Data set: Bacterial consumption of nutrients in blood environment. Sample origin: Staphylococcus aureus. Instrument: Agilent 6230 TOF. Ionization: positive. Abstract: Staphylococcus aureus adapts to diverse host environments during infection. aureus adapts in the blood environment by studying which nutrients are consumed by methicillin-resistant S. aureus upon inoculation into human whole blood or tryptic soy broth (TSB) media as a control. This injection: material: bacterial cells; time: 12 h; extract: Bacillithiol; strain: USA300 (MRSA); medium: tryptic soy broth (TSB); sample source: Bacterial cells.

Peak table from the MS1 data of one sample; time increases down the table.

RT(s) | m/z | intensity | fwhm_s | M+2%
108 | 72.045 | 1.2e4 | 8 | -
108 | 394.244 | 9.3e3 | 30 | -
108 | 392.164 | 8.2e3 | 7 | -
108 | 284.122 | 7.5e3 | 6 | -
108 | 767.514 | 6.1e3 | 4 | -
109 | 175.077 | 5.0e4 | 5 | -
109 | 257.121 | 3.3e4 | 8 | -
109 | 199.076 | 2.7e4 | 6 | -
109 | 226.076 | 2.5e4 | 12 | -
109 | 320.142 | 2.0e4 | 8 | -
109 | 339.127 | 1.3e4 | 7 | -
109 | 197.057 | 1.3e4 | 6 | -
109 | 290.143 | 1.2e4 | 7 | -
109 | 401.125 | 1.2e4 | 11 | -
109 | 395.167 | 1.2e4 | 6 | -
109 | 661.250 | 1.1e4 | 4 | -
109 | 340.157 | 1.1e4 | 5 | -
109 | 251.036 | 1.0e4 | 12 | -
109 | 321.134 | 1.0e4 | 6 | -
109 | 588.458 | 9.1e3 | 167 | -
109 | 78.055 | 8.5e3 | 11 | -
109 | 528.415 | 5.8e3 | 4 | -
110 | 312.124 | 4.5e4 | 10 | -
110 | 171.051 | 2.6e4 | 8 | -
110 | 393.216 | 1.4e4 | 22 | -
110 | 492.307 | 1.2e4 | 7 | -
110 | 587.277 | 9.0e3 | 57 | -
110 | 386.159 | 8.2e3 | 8 | -
110 | 424.369 | 7.8e3 | 172 | -
110 | 441.229 | 7.1e3 | 7 | -
110 | 536.291 | 6.3e3 | 11 | -
110 | 344.139 | 6.2e3 | 6 | -
110 | 488.371 | 5.7e3 | 14 | -
111 | 453.156 | 2.3e4 | 5 | -
111 | 478.295 | 2.2e4 | 50 | -
111 | 370.122 | 1.9e4 | 7 | -
111 | 309.125 | 1.8e4 | 8 | -
111 | 792.606 | 1.3e4 | 137 | -
111 | 283.120 | 1.2e4 | 4 | -
111 | 348.141 | 8.7e3 | 6 | -
111 | 589.231 | 8.4e3 | 4 | -
111 | 371.134 | 8.0e3 | 16 | -
111 | 156.103 | 7.2e3 | 7 | -
111 | 371.232 | 6.7e3 | 4 | -
111 | 496.304 | 6.6e3 | 6 | -
111 | 451.220 | 6.2e3 | 15 | -
112 | 281.153 | 1.7e4 | 6 | -
112 | 385.164 | 1.4e4 | 20 | -
112 | 228.138 | 1.3e4 | 9 | -
112 | 423.105 | 1.2e4 | 11 | -
112 | 380.131 | 9.2e3 | 4 | -
112 | 328.063 | 7.0e3 | 4 | -
112 | 798.336 | 6.8e3 | 6 | -
112 | 525.235 | 6.4e3 | 29 | -
112 | 431.229 | 6.2e3 | 12 | -
112 | 776.350 | 6.1e3 | 6 | -
113 | 160.099 | 4.7e4 | 6 | -
113 | 311.129 | 4.4e4 | 6 | -
113 | 328.143 | 3.0e4 | 8 | -
113 | 712.514 | 1.7e4 | 42 | -
113 | 214.055 | 1.5e4 | 8 | -
113 | 446.088 | 1.1e4 | 6 | -
113 | 596.374 | 1.0e4 | 9 | -
113 | 286.099 | 9.9e3 | 9 | -
113 | 167.129 | 8.3e3 | 5 | -
113 | 703.454 | 7.8e3 | 28 | -
113 | 441.227 | 7.2e3 | 43 | -
114 | 143.083 | 4.2e4 | 7 | -
114 | 155.013 | 2.2e4 | 9 | -
114 | 473.134 | 9.9e3 | 6 | -
114 | 264.118 | 7.6e3 | 6 | -
114 | 467.225 | 5.7e3 | 11 | -
115 | 269.114 | 4.7e4 | 12 | -
115 | 201.125 | 2.7e4 | 6 | -
115 | 213.060 | 1.9e4 | 10 | -
115 | 201.091 | 1.7e4 | 9 | -
115 | 385.163 | 1.5e4 | 206 | -
115 | 310.142 | 1.1e4 | 6 | -
115 | 289.165 | 1.1e4 | 11 | -
115 | 537.378 | 8.8e3 | 16 | -
115 | 399.199 | 8.6e3 | 9 | -
115 | 469.197 | 7.8e3 | 11 | -
115 | 363.090 | 7.5e3 | 4 | -
115 | 468.396 | 7.1e3 | 82 | -
115 | 412.174 | 6.5e3 | 12 | -
115 | 531.213 | 6.0e3 | 6 | -
115 | 437.295 | 5.8e3 | 13 | -
116 | 252.103 | 3.2e4 | 7 | -
116 | 231.127 | 2.8e4 | 9 | -
116 | 199.184 | 2.7e4 | 16 | -
116 | 266.098 | 2.4e4 | 8 | -
116 | 215.108 | 2.2e4 | 8 | -
116 | 177.151 | 2.1e4 | 7 | -
116 | 246.101 | 1.3e4 | 6 | -
116 | 262.136 | 1.0e4 | 6 | -
116 | 789.370 | 1.0e4 | 293 | -
116 | 253.119 | 9.3e3 | 6 | -
116 | 339.155 | 9.2e3 | 5 | -
116 | 695.486 | 8.8e3 | 40 | -
116 | 209.158 | 7.1e3 | 10 | -
116 | 226.179 | 7.0e3 | 7 | -
116 | 454.208 | 6.0e3 | 6 | -
117 | 148.130 | 3.7e4 | 99 | -
117 | 75.092 | 3.5e4 | 9 | -
117 | 133.120 | 3.2e4 | 6 | -
117 | 265.158 | 2.5e4 | 6 | -
117 | 266.158 | 1.5e4 | 36 | -
117 | 770.158 | 1.4e4 | 227 | -
117 | 571.229 | 1.4e4 | 12 | -
117 | 161.134 | 1.2e4 | 5 | -
117 | 280.170 | 1.1e4 | 8 | -
117 | 390.111 | 1.0e4 | 9 | -
117 | 149.121 | 1.0e4 | 4 | -
117 | 190.101 | 1.0e4 | 4 | -
117 | 437.221 | 9.1e3 | 6 | -
117 | 245.134 | 8.1e3 | 7 | -
117 | 488.171 | 7.4e3 | 6 | -
117 | 209.155 | 7.0e3 | 6 | -
118 | 107.104 | 2.4e4 | 5 | -
118 | 377.242 | 2.3e4 | 4 | -
118 | 477.206 | 1.4e4 | 11 | -
118 | 336.326 | 9.7e3 | 183 | -
118 | 176.140 | 9.6e3 | 26 | -
118 | 341.244 | 7.6e3 | 7 | -
118 | 327.206 | 7.0e3 | 8 | -
118 | 214.121 | 6.2e3 | 5 | -
119 | 455.221 | 3.0e4 | 10 | -
119 | 487.162 | 2.8e4 | 8 | -
119 | 368.127 | 2.7e4 | 10 | -
119 | 220.089 | 2.3e4 | 6 | -
119 | 163.130 | 2.2e4 | 6 | -
119 | 172.134 | 1.6e4 | 71 | -
119 | 361.135 | 1.3e4 | 7 | -
119 | 296.149 | 1.1e4 | 16 | -
119 | 293.184 | 1.0e4 | 29 | -
119 | 586.277 | 9.6e3 | 237 | -
119 | 174.149 | 9.2e3 | 14 | -
119 | 573.254 | 7.7e3 | 4 | -
119 | 465.247 | 6.7e3 | 9 | -
119 | 575.407 | 6.1e3 | 11 | -
120 | 320.105 | 2.6e4 | 5 | -
120 | 151.099 | 2.4e4 | 7 | -
120 | 168.126 | 2.2e4 | 8 | -
120 | 271.125 | 1.4e4 | 6 | -
120 | 152.065 | 1.2e4 | 5 | -
120 | 151.127 | 1.0e4 | 25 | -
120 | 473.114 | 1.0e4 | 20 | -
120 | 545.232 | 8.3e3 | 5 | -
120 | 614.490 | 7.3e3 | 168 | -
120 | 129.057 | 7.2e3 | 7 | -
120 | 83.060 | 6.3e3 | 6 | -
121 | 165.070 | 2.2e4 | 7 | -
121 | 306.117 | 1.5e4 | 5 | -
121 | 371.220 | 1.2e4 | 6 | -
121 | 182.085 | 1.1e4 | 5 | -
121 | 527.194 | 1.0e4 | 6 | -
121 | 458.385 | 7.7e3 | 31 | -
121 | 273.172 | 6.5e3 | 6 | -
121 | 431.238 | 5.9e3 | 15 | -
122 | 192.092 | 1.3e4 | 7 | -
122 | 90.057 | 1.1e4 | 8 | -
122 | 214.072 | 8.4e3 | 5 | -
122 | 536.283 | 7.0e3 | 7 | -
122 | 391.286 | 6.7e3 | 7 | -
122 | 436.233 | 6.5e3 | 25 | -
122 | 528.414 | 6.2e3 | 17 | -
122 | 295.216 | 5.9e3 | 16 | -
122 | 713.394 | 5.9e3 | 61 | -
123 | 265.098 | 3.8e4 | 9 | -
123 | 113.070 | 1.3e4 | 8 | -
123 | 284.108 | 1.3e4 | 19 | -
123 | 457.200 | 1.1e4 | 6 | -
123 | 215.046 | 9.5e3 | 8 | -
123 | 70.065 | 7.2e3 | 15 | -
123 | 640.396 | 6.7e3 | 5 | -
123 | 113.105 | 6.3e3 | 28 | -
123 | 561.406 | 6.3e3 | 27 | -
124 | 107.085 | 5.0e4 | 4 | -
124 | 177.132 | 4.3e4 | 4 | -
124 | 149.097 | 3.5e4 | 4 | -
124 | 519.343 | 1.2e4 | 7 | -
124 | 520.346 | 1.1e4 | 25 | -
124 | 275.075 | 1.1e4 | 5 | -
124 | 533.399 | 8.3e3 | 48 | -
124 | 1172.516 | 7.7e3 | 254 | -
124 | 483.262 | 7.6e3 | 30 | -
124 | 1008.493 | 7.5e3 | 226 | -
124 | 381.206 | 7.0e3 | 14 | -
124 | 279.215 | 6.4e3 | 5 | -
124 | 745.347 | 6.2e3 | 36 | -
125 | 485.182 | 2.0e4 | 13 | -
125 | 402.186 | 6.8e3 | 30 | -
125 | 325.144 | 6.4e3 | 4 | -
126 | 425.174 | 1.2e4 | 28 | -
126 | 410.196 | 1.0e4 | 10 | -
126 | 258.101 | 9.7e3 | 17 | -
126 | 274.099 | 7.5e3 | 6 | -
126 | 138.054 | 6.8e3 | 12 | -
126 | 273.083 | 6.0e3 | 10 | -
127 | 168.069 | 1.5e4 | 8 | -
